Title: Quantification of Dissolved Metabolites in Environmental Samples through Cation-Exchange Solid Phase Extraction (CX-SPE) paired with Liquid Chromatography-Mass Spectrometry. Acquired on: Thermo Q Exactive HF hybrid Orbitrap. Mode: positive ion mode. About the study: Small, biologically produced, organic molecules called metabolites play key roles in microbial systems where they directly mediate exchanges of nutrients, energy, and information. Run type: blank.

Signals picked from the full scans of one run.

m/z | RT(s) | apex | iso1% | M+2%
274.274 | 233 | 2.1e5 | - | -
128.954 | 233 | 1.6e5 | - | -
150.112 | 234 | 8.3e5 | 6 | -
111.092 | 234 | 3.2e5 | - | -
60.045 | 234 | 2.5e5 | - | -
116.071 | 235 | 1.5e6 | 5 | -
93.022 | 236 | 2.4e5 | - | -
105.045 | 237 | 1.2e5 | - | -
93.041 | 238 | 1.7e5 | - | -
110.060 | 244 | 1.2e5 | - | -
109.076 | 248 | 1.7e5 | - | -
105.045 | 252 | 1.3e5 | - | -
109.076 | 255 | 1.8e5 | - | -
88.076 | 256 | 2.9e5 | - | -
93.022 | 256 | 2.0e5 | - | -
105.045 | 270 | 1.1e5 | - | -
73.077 | 276 | 2.2e5 | - | -
60.045 | 277 | 2.4e5 | - | -
383.153 | 278 | 2.1e5 | - | -
105.045 | 279 | 1.2e5 | - | -
125.071 | 282 | 1.5e5 | - | -
60.045 | 283 | 2.4e5 | - | -
112.062 | 283 | 1.3e5 | - | -
91.030 | 289 | 2.9e5 | - | -
276.196 | 289 | 2.0e5 | - | -
250.988 | 290 | 2.5e6 | - | -
268.014 | 290 | 1.5e5 | - | -
85.077 | 291 | 3.7e5 | - | -
141.047 | 293 | 1.7e5 | - | -
117.114 | 294 | 5.2e5 | 6 | -
107.967 | 294 | 3.6e5 | - | -
484.177 | 294 | 1.4e5 | 18 | -
530.143 | 294 | 1.3e5 | 20 | -
257.152 | 294 | 1.2e5 | - | -
273.089 | 295 | 1.7e6 | 12 | -
180.109 | 295 | 3.6e5 | 6 | -
319.054 | 295 | 2.6e5 | - | -
105.045 | 299 | 1.1e5 | - | -
105.045 | 304 | 1.2e5 | - | -
96.045 | 305 | 7.3e6 | 6 | -
174.136 | 307 | 1.3e5 | 12 | -
136.062 | 307 | 1.3e5 | - | -
105.045 | 308 | 1.1e5 | - | -
62.061 | 311 | 1.4e5 | - | -
75.056 | 315 | 2.6e5 | - | -
102.092 | 319 | 1.8e5 | - | -
105.045 | 319 | 1.2e5 | - | -
60.045 | 324 | 2.5e5 | - | -
105.045 | 324 | 1.1e5 | - | -
213.094 | 327 | 1.2e5 | - | -
116.107 | 330 | 1.6e5 | - | -
213.094 | 335 | 1.2e5 | - | -
105.045 | 336 | 1.2e5 | - | -
75.056 | 343 | 2.6e5 | - | -
105.045 | 346 | 1.3e5 | - | -
420.120 | 346 | 1.3e5 | - | -
383.217 | 347 | 3.0e5 | - | -
60.045 | 349 | 2.3e5 | - | -
109.076 | 354 | 2.0e5 | - | -
75.056 | 355 | 2.5e5 | - | -
100.076 | 359 | 2.8e5 | 6 | -
91.030 | 365 | 3.1e5 | - | -
102.092 | 367 | 2.0e5 | - | -
105.045 | 369 | 1.2e5 | - | -
93.022 | 371 | 2.2e5 | - | -
400.244 | 372 | 1.8e5 | - | -
313.176 | 372 | 1.1e5 | - | -
213.094 | 373 | 1.2e5 | - | -
105.045 | 374 | 1.2e5 | - | -
75.056 | 379 | 2.6e5 | - | -
105.045 | 382 | 1.2e5 | - | -
61.040 | 383 | 3.1e5 | - | -
136.051 | 389 | 1.1e5 | - | -
105.045 | 395 | 1.1e5 | - | -
213.094 | 399 | 1.3e5 | - | -
98.072 | 400 | 6.8e5 | - | -
73.077 | 400 | 5.1e5 | - | -
87.092 | 400 | 4.8e5 | - | -
111.092 | 400 | 4.8e5 | - | -
97.076 | 400 | 4.8e5 | - | -
101.071 | 400 | 4.7e5 | 4 | -
122.071 | 400 | 2.0e5 | - | -
85.077 | 400 | 1.7e5 | - | -
137.082 | 400 | 1.6e5 | - | -
136.087 | 400 | 1.6e5 | - | -
140.082 | 400 | 1.5e5 | - | -
151.098 | 400 | 1.4e5 | - | -
149.082 | 400 | 1.1e5 | - | -
114.103 | 400 | 1.1e5 | - | -
113.108 | 400 | 1.1e5 | - | -
75.056 | 402 | 3.0e5 | - | -
60.045 | 405 | 2.6e5 | - | -
105.045 | 405 | 1.1e5 | - | -
60.058 | 414 | 2.7e5 | - | -
118.086 | 415 | 2.5e5 | - | -
225.207 | 415 | 1.7e5 | - | -
213.094 | 415 | 1.4e5 | - | -
75.056 | 416 | 3.0e5 | - | -
60.045 | 417 | 3.4e5 | - | -
95.061 | 418 | 2.9e6 | 6 | -
91.030 | 420 | 2.7e5 | - | -
105.045 | 420 | 1.2e5 | - | -
75.056 | 425 | 3.0e5 | - | -
91.030 | 426 | 2.7e5 | - | -
159.076 | 426 | 1.8e5 | - | -
60.045 | 427 | 3.6e5 | - | -
118.123 | 428 | 1.6e5 | 8 | -
127.073 | 434 | 2.4e5 | - | -
127.073 | 437 | 2.4e5 | - | -
60.045 | 439 | 4.0e5 | - | -
105.045 | 440 | 1.1e5 | - | -
62.061 | 443 | 2.6e5 | - | -
128.954 | 444 | 2.0e5 | - | -
213.123 | 445 | 4.1e5 | - | -
105.045 | 445 | 1.1e5 | - | -
60.058 | 447 | 3.2e5 | - | -
75.056 | 447 | 2.6e5 | - | -
60.045 | 450 | 4.9e5 | - | -
213.094 | 454 | 1.7e5 | - | -
60.045 | 455 | 5.5e5 | - | -
105.045 | 455 | 1.4e5 | - | -
181.011 | 456 | 6.8e7 | 3 | -
180.008 | 456 | 1.3e6 | - | -
119.991 | 456 | 1.5e5 | - | -
187.127 | 456 | 1.3e5 | - | -
165.988 | 456 | 1.1e5 | - | -
367.094 | 457 | 1.1e7 | - | -
239.064 | 457 | 8.9e5 | 7 | -
656.253 | 457 | 1.1e5 | - | -
412.390 | 458 | 3.1e5 | - | -
87.092 | 458 | 1.2e5 | - | -
212.095 | 459 | 3.5e7 | 7 | 1
93.022 | 459 | 2.2e5 | - | -
60.045 | 461 | 5.8e5 | - | -
60.058 | 461 | 3.8e5 | - | -
118.086 | 468 | 6.7e5 | 6 | -
87.092 | 469 | 3.7e5 | - | -
111.092 | 469 | 3.2e5 | - | -
122.071 | 469 | 1.3e5 | - | -
125.082 | 473 | 2.9e5 | - | -
155.054 | 475 | 3.1e5 | - | -
60.045 | 483 | 5.8e5 | - | -
139.050 | 483 | 6.5e5 | - | -
199.038 | 487 | 1.6e5 | - | -
197.040 | 487 | 1.3e5 | - | -
117.114 | 488 | 2.0e5 | - | -
111.092 | 489 | 9.4e6 | - | -
87.092 | 489 | 7.1e6 | - | -
112.087 | 489 | 5.3e6 | 5 | -
101.071 | 489 | 4.0e6 | - | -
181.011 | 489 | 3.9e6 | 4 | -
97.076 | 489 | 3.6e6 | - | -
98.072 | 489 | 2.4e6 | - | -
124.087 | 489 | 2.3e6 | 6 | -
113.108 | 489 | 2.3e6 | - | -
186.124 | 489 | 1.8e6 | - | -
126.103 | 489 | 1.7e6 | - | -
129.102 | 489 | 1.6e6 | - | -
85.077 | 489 | 1.5e6 | - | -
154.098 | 489 | 1.4e6 | - | -
140.082 | 489 | 1.2e6 | - | -
151.098 | 489 | 1.2e6 | - | -
122.071 | 489 | 1.1e6 | - | -
73.077 | 489 | 1.1e6 | - | -
110.072 | 489 | 1.1e6 | 7 | -
136.087 | 489 | 1.0e6 | - | -
163.098 | 489 | 1.0e6 | - | -
165.114 | 489 | 1.0e6 | - | -
168.113 | 489 | 9.0e5 | - | -
150.103 | 489 | 8.5e5 | - | -
115.087 | 489 | 7.8e5 | - | -
99.092 | 489 | 7.5e5 | - | -
138.103 | 489 | 7.5e5 | - | -
190.109 | 489 | 7.4e5 | - | -
178.109 | 489 | 7.4e5 | - | -
175.098 | 489 | 7.2e5 | - | -
127.087 | 489 | 7.0e5 | - | -
149.082 | 489 | 6.5e5 | - | -
109.076 | 489 | 6.4e5 | - | -
139.098 | 489 | 6.3e5 | - | -
167.093 | 489 | 5.8e5 | - | -
148.087 | 489 | 5.4e5 | - | -
142.098 | 489 | 5.1e5 | - | -
125.082 | 489 | 5.0e5 | - | -
145.097 | 489 | 5.0e5 | - | -
166.098 | 489 | 4.9e5 | - | -
140.118 | 489 | 4.9e5 | - | -
113.071 | 489 | 4.4e5 | - | -
125.071 | 489 | 4.3e5 | - | -
195.124 | 489 | 4.2e5 | - | -
126.066 | 489 | 4.1e5 | - | -
103.087 | 489 | 4.1e5 | - | -
170.092 | 489 | 4.0e5 | - | -
102.067 | 489 | 4.0e5 | - | -
207.124 | 489 | 3.7e5 | - | -
117.102 | 489 | 3.6e5 | - | -
143.118 | 489 | 3.6e5 | - | -
125.107 | 489 | 3.6e5 | - | -
152.082 | 489 | 3.6e5 | - | -
128.082 | 489 | 3.5e5 | - | -
